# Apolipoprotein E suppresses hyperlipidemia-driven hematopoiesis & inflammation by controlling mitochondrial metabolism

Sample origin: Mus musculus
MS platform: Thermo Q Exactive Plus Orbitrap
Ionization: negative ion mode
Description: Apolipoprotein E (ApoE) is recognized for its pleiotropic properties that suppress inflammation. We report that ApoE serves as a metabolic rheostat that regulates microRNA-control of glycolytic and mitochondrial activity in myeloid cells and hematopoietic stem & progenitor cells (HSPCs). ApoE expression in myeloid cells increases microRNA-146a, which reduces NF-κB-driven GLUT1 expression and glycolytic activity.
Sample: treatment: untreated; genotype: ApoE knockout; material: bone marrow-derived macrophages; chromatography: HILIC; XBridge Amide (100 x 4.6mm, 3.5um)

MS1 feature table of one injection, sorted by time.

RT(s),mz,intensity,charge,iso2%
66,160.9115,8.8e4,-,-
68,141.0626,3.6e4,-,-
70,119.0703,3.3e4,-,-
73,122.0248,5.5e4,-,-
75,156.9843,6.2e4,-,-
77,112.9857,1.5e5,-,-
77,119.0308,7.7e4,-,-
82,272.8832,7.4e4,-,-
82,125.9002,5.8e4,-,-
84,116.9726,8.4e5,-,-
84,132.9466,5.4e5,-,-
84,92.0256,1.7e5,-,-
84,169.8341,1.4e5,-,-
84,167.8370,1.1e5,-,-
84,116.0255,8.1e4,-,-
84,171.8317,7.8e4,-,-
84,124.0017,7.0e4,-,-
84,140.9717,4.8e4,-,-
84,143.0365,4.5e4,-,-
87,91.0303,2.9e5,-,-
87,82.0414,3.9e4,-,-
89,119.0172,6.9e5,-,-
91,125.9000,7.2e4,-,-
96,134.8653,1.5e5,-,-
96,160.9077,5.2e4,-,-
96,61.0203,4.8e4,-,-
97,135.9711,4.6e5,-,-
97,126.9051,2.6e5,-,-
97,149.9946,2.2e5,-,-
97,141.0115,9.9e4,-,-
97,114.9207,4.3e4,-,-
97,305.0821,4.1e4,-,-
97,278.0099,3.6e4,-,-
99,118.0300,5.9e4,-,-
99,155.0085,3.7e4,-,-
103,73.0296,4.8e5,-,-
104,114.0198,3.5e4,-,-
106,156.9857,5.4e4,-,-
106,131.9570,3.2e4,-,-
111,125.9002,7.5e4,-,-
